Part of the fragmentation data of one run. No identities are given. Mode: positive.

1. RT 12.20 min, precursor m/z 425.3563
153.0855(0.005), 163.0008(0.005), 167.1122(0.007), 170.0124(0.005), 171.0243(0.005), 174.0170(0.008), 180.0346(0.006), 184.0240(0.005), 189.0248(0.008), 198.0382(0.005), 224.0577(0.005), 256.2869(0.005), 301.1279(0.007), 315.1200(0.012), 359.2117(0.008), 367.2641(0.005), 423.1997(0.007), 423.3399(0.011), 423.3962(0.007), 423.4342(0.008), 425.3588(1.000)

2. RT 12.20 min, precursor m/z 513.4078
150.9348(0.006), 172.1142(0.019), 217.0451(0.010), 233.1250(0.008), 250.0437(0.007), 251.1936(0.008), 256.2607(0.013), 257.2572(0.006), 275.3109(0.006), 283.2711(0.012), 283.3116(0.009), 284.2603(0.008), 285.1573(0.008), 286.0544(0.009), 351.2848(0.006), 398.2874(0.010), 408.7890(0.009), 410.8870(0.008), 439.2729(0.009), 452.3456(0.006), 511.3973(0.072), 513.4132(1.000)

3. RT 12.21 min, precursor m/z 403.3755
147.0116(0.178), 155.0665(0.226), 155.1006(0.185), 165.0702(0.444), 171.0627(0.559), 178.0747(0.341), 179.0850(0.215), 180.0806(0.411), 181.1000(0.182), 185.0840(0.204), 187.0737(0.200), 194.1028(0.226), 196.1111(1.000), 200.8721(0.185), 283.2542(0.322), 283.2815(0.544), 284.2643(0.552), 292.1312(0.248), 293.1343(0.759), 294.1342(0.267), 401.2620(0.278), 401.2993(0.348)

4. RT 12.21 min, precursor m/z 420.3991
146.9937(0.331), 149.0255(0.846), 150.0292(0.380), 151.1094(0.313), 159.0345(0.331), 161.0222(0.276), 174.9991(0.294), 182.0443(0.687), 217.0811(0.288), 220.9592(0.405), 221.0483(0.276), 229.9520(0.294), 256.0251(0.423), 293.1294(0.423), 302.2523(0.270), 308.1530(0.282), 310.1649(0.362), 321.1535(0.552), 351.1789(0.282), 355.1675(0.307), 362.2804(0.276), 418.3004(1.000)

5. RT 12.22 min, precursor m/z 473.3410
172.1167(1.000), 173.1218(0.128), 174.1114(0.060), 473.3443(0.800)

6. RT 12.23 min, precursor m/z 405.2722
155.0684(0.549), 156.0938(0.142), 158.1203(0.194), 165.0664(0.176), 166.0683(0.127), 166.1722(0.130), 170.9708(0.145), 171.1196(0.164), 178.0836(0.200), 179.0787(0.239), 180.0798(0.194), 180.0960(0.182), 181.0897(0.403), 189.0841(0.139), 194.1066(0.182), 196.1122(1.000), 218.0122(0.139), 275.2416(0.203), 292.2501(0.145), 293.1403(0.694), 293.1708(0.239), 347.1638(0.133)

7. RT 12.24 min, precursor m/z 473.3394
172.1174(1.000), 173.1190(0.187), 174.1122(0.044), 473.3438(0.888)

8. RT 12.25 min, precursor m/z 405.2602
151.0489(0.031), 155.0768(0.027), 165.0723(0.039), 167.0866(0.033), 170.1043(0.022), 173.0768(0.020), 179.0872(0.038), 180.0842(0.033), 181.0961(0.030), 183.0308(0.030), 186.9946(0.031), 194.1005(0.028), 195.1300(0.031), 196.1112(0.047), 199.0922(0.025), 283.2556(0.021), 293.1484(0.040), 331.2056(0.026), 346.1971(0.021), 366.3710(0.032), 391.2198(0.029), 405.2585(1.000)

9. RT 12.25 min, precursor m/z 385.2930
156.0975(0.026), 172.1183(0.129), 182.1010(0.021), 184.9738(0.024), 186.0309(0.038), 198.0031(0.021), 201.9387(0.053), 203.9494(0.022), 204.0820(0.028), 211.9404(0.049), 223.0291(0.035), 224.1269(0.028), 229.1018(0.026), 229.9174(0.035), 261.0136(0.032), 284.0267(0.034), 318.2299(0.028), 320.2659(0.029), 324.3312(0.052), 343.1625(0.027), 383.3250(0.029), 385.2956(1.000)

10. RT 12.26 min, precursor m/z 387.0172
172.1196(0.111), 201.9412(0.103), 203.9400(0.066), 211.9335(0.040), 215.9588(0.060), 217.9566(0.071), 295.3226(0.055), 385.2913(1.000)

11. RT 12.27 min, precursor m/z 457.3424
147.1115(0.018), 164.1172(0.013), 168.9900(0.013), 172.1139(0.013), 175.0266(0.014), 175.1615(0.013), 200.2050(0.021), 246.0759(0.015), 257.0133(0.016), 301.1469(0.015), 302.2705(0.013), 315.1125(0.016), 318.2456(0.014), 320.2547(0.038), 331.1040(0.012), 331.1699(0.018), 455.2059(0.019), 455.2381(0.019), 455.2695(0.019), 455.3273(0.036), 455.3691(0.026), 457.3462(1.000)

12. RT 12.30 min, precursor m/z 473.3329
172.1172(1.000), 173.1200(0.131)

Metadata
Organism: Pseudomonas psychrophila
Preparation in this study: Culture on 10% cheese curd agar 3 days, acetonitrile extraction with sonication 1 h, dried, redissolved in methanol; UPLC C18, water/ACN 0.1% formic acid gradient 10-100% B; Bruker compact or Impact II qTOF.
Study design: Pseudomonas psychrophila JB418 was grown on 10% cheese curd agar and extracted with acetonitrile for LC-MS/MS. Individual biological replicates, a pooled replicate, medium controls and solvent blanks were analysed.
Run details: strain: JB418; method: Bruker compact qTOF, 90% methanol; medium: 10% cheese curd agar; extract: acetonitrile
Title: 20200311 Pseudomonas psychrophila sp JB418 MS2
Keywords: Pseudomonas psychrophila
